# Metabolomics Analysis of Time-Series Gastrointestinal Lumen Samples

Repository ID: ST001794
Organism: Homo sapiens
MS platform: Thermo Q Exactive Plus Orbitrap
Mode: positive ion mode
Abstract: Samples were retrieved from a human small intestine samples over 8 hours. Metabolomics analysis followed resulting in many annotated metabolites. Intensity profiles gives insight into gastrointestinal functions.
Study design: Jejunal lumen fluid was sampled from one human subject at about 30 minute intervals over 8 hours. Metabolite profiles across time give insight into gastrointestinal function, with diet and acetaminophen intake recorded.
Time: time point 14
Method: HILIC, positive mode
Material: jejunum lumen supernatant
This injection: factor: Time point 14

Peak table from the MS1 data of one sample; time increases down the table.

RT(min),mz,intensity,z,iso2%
5.61,540.3784,3.2e5,-,-
5.62,124.0827,1.6e6,-,-
5.62,554.3943,1.5e6,1,-
5.62,402.2860,1.2e6,1,-
5.62,60.0447,1.1e6,1,-
5.62,124.0856,9.8e5,-,-
5.62,496.5481,4.2e5,-,-
5.62,124.3335,4.2e5,-,-
5.62,534.2970,2.6e5,-,-
5.62,124.3365,2.5e5,-,-
5.63,518.3226,2.0e6,-,-
5.63,480.3097,1.1e6,1,-
5.63,92.0371,3.0e5,-,-
5.63,308.2956,2.8e5,-,-
5.63,343.1665,2.4e5,-,-
5.64,247.1183,1.9e6,1,-
5.64,746.3972,1.1e6,1,-
5.64,358.2709,9.3e5,-,-
5.64,436.1976,3.0e5,-,-
5.64,773.3046,1.4e6,1,14
5.64,182.0817,4.9e5,-,-
5.64,214.0712,3.2e5,-,-
5.64,515.3162,3.1e5,-,-
5.65,522.3261,2.2e6,1,-
5.65,482.3253,2.2e6,1,-
5.65,504.3154,1.5e6,1,-
5.65,603.4055,1.3e6,1,4
5.65,250.1116,8.0e5,1,-
5.65,63.9288,4.9e5,-,-
5.65,164.0379,4.9e5,-,-
5.65,580.3294,3.7e5,1,-
5.65,648.4640,3.2e5,1,-
5.67,306.2799,2.2e6,1,-
5.67,523.3518,2.0e6,1,-
5.67,526.2660,1.4e6,1,-
5.67,295.1694,1.0e6,1,-
5.67,169.2575,9.3e5,-,-
5.67,66.1156,5.1e5,-,-
5.67,68.1297,3.9e5,-,-
5.67,84.1261,3.9e5,-,-
5.67,500.2757,2.8e5,-,-
5.68,199.0832,8.1e5,1,-
5.68,181.0725,3.7e5,-,-
5.68,246.1341,3.4e5,-,-
5.68,264.1715,3.2e5,-,-
5.68,210.1131,5.7e5,1,-
5.69,468.3096,2.1e6,1,-
5.69,377.2808,5.1e5,-,-
5.69,168.1023,4.5e5,-,-
5.70,312.1309,1.4e6,1,-
5.70,384.1510,1.0e6,1,-
5.70,412.1824,6.5e5,1,-
5.70,476.2782,3.7e5,-,-
5.70,162.0553,3.5e5,-,-
5.70,161.0713,3.4e5,-,-
5.70,389.1061,3.3e5,-,-
5.70,120.0810,3.2e5,-,-
5.71,548.3441,1.3e6,1,-
5.71,247.1447,1.3e6,1,-
5.71,292.1552,4.8e5,-,-
5.71,340.1616,2.7e5,-,-
5.71,374.2545,2.4e5,-,-
5.71,282.1553,2.4e5,-,-
5.72,336.1659,3.1e5,-,-
5.72,74.0966,1.7e6,-,-
5.72,194.1855,2.9e5,-,-
5.73,288.1238,2.2e6,1,-
5.73,151.0870,3.3e5,-,-
5.73,156.0520,3.2e5,-,-
5.74,556.3317,1.8e6,1,8
5.74,139.0254,6.8e5,-,-
5.74,509.3599,4.8e5,1,-
5.74,538.3208,3.1e5,-,-
5.74,486.2836,2.8e5,1,-
5.74,578.3139,2.5e5,-,-
5.75,464.3016,2.3e6,1,-
5.75,196.0974,2.3e6,1,-
5.75,214.1023,9.6e5,-,-
5.75,222.1131,6.0e5,-,-
5.75,111.0575,5.1e5,-,-
5.75,546.3286,2.9e5,-,-
5.76,219.1133,1.3e6,-,-
5.76,352.1611,1.2e6,1,-
5.76,290.1176,7.6e5,-,-
5.76,324.1298,6.2e5,1,-
5.76,329.0851,4.5e5,-,-
5.76,199.1559,3.0e5,-,-
5.76,127.0392,2.5e5,-,-
5.76,275.1109,1.2e6,1,-
5.76,401.3383,1.1e6,1,-
5.76,88.1123,9.5e5,-,-
5.76,270.1555,7.0e5,1,-
5.76,84.0810,6.0e5,-,-
5.76,531.3111,4.0e5,1,-
5.76,313.1553,2.4e5,-,-
5.77,245.0597,2.1e6,1,5
5.77,85.1323,1.5e6,-,-
5.77,298.1868,1.2e6,1,-
5.77,481.3280,8.7e5,-,-
5.77,253.1289,7.0e5,1,-
5.77,528.3002,6.3e5,1,-
5.77,237.0877,3.7e5,-,-
5.77,446.2911,2.9e5,-,-
5.77,214.1091,2.8e5,-,-
5.77,125.0712,2.4e5,-,-
5.78,498.2611,1.7e6,1,-
5.78,135.1019,5.5e5,-,-
5.78,337.1877,5.1e5,-,-
5.78,462.3222,4.2e5,-,-
5.78,337.2242,3.4e5,-,-
5.78,307.1772,3.4e5,-,-
5.78,267.0417,3.2e5,-,-
5.78,301.1532,3.1e5,-,-
5.78,80.0496,2.6e5,-,-
5.79,278.1616,6.3e5,-,-
5.79,120.0810,5.5e5,-,-
5.79,382.1983,4.5e5,1,-
5.79,480.3325,4.2e5,-,-
5.79,126.0665,3.6e5,-,-
5.79,354.1666,2.8e5,-,-
5.79,72.0809,2.5e5,-,-
5.79,352.1875,2.3e5,-,-
5.80,90.0915,1.6e6,1,-
5.81,581.2939,2.4e6,1,9
5.81,501.3368,1.0e6,1,-
5.81,243.1345,9.2e5,1,-
5.81,483.3269,6.0e5,1,-
5.81,214.0312,5.7e5,-,-
5.81,627.3880,5.2e5,1,-
5.81,482.3256,5.0e5,-,-
5.81,488.2811,2.5e5,1,-
5.82,340.1611,1.7e6,1,-
5.82,238.1080,1.1e6,1,-
5.82,244.0975,8.4e5,1,-
5.82,166.0867,5.8e5,1,-
5.82,466.3174,4.9e5,-,-
5.82,484.3102,4.2e5,-,-
5.82,390.2395,4.0e5,1,-
5.82,579.2784,3.5e5,1,-
5.82,318.1094,3.0e5,-,-
5.83,312.1297,2.4e6,1,3
5.83,165.1027,1.7e6,1,-
5.83,480.3106,3.8e5,-,-
5.83,533.3458,3.5e5,-,-
5.83,333.0590,3.4e5,-,-
5.83,141.1026,3.0e5,-,-
5.83,317.0852,1.0e6,1,-
5.83,200.0922,8.0e5,-,-
5.83,399.3228,7.0e5,1,-
5.83,497.2746,4.3e5,1,-
5.84,214.0349,5.5e5,-,-
5.84,224.0923,3.9e5,-,-
5.84,702.4206,3.5e5,1,-
5.84,206.0815,3.3e5,-,-
5.85,208.0974,9.8e5,1,-
5.85,528.3194,6.4e5,1,-
5.85,204.0660,5.4e5,-,-
5.86,126.0665,7.7e5,-,-
5.86,478.2941,5.0e5,1,-
5.86,60.0641,4.9e5,-,-
5.86,242.1142,3.4e5,-,-
5.87,260.1613,8.0e5,1,-
5.87,628.3148,3.5e5,1,-
5.87,100.0508,2.5e5,-,-
5.87,454.2940,8.6e5,1,-
5.87,395.2916,6.5e5,-,-
5.87,401.3385,5.6e5,1,-
5.87,232.1549,5.6e5,-,-
5.87,293.1867,2.8e5,1,-
5.87,498.2896,2.4e5,1,-
5.88,214.1486,5.6e5,-,-
5.88,277.1667,4.8e5,-,-
5.88,406.1982,3.1e5,1,-
5.89,112.0872,1.1e6,-,-
5.89,70.0653,9.3e5,-,-
5.89,215.1031,2.4e5,-,-
5.90,177.0551,1.7e6,1,-
5.90,60.0447,9.0e5,-,-
5.90,137.1418,8.1e5,-,-
5.90,158.1180,5.9e5,-,-
5.90,200.1287,2.6e5,-,-
5.90,442.2348,2.4e5,-,-
5.91,554.3929,1.9e6,1,7
5.91,180.1024,1.7e6,1,-
5.91,505.2421,1.4e6,1,6
5.91,285.1856,6.6e5,1,-
5.91,560.3460,5.0e5,1,-
5.91,303.1963,4.3e5,-,-
5.91,313.1553,3.9e5,1,-
5.91,521.2165,3.0e5,1,-
5.91,612.4459,2.6e5,1,-
5.91,74.0966,2.0e6,-,-
5.91,353.1830,4.3e5,-,-
5.91,498.2609,3.6e5,1,-
5.91,397.3075,2.8e5,-,-
5.91,308.1724,2.4e5,-,-
5.92,298.1155,2.1e6,1,-
5.92,166.0728,5.5e5,-,-
5.92,199.1082,3.9e5,-,-
5.92,389.3130,3.4e5,-,-
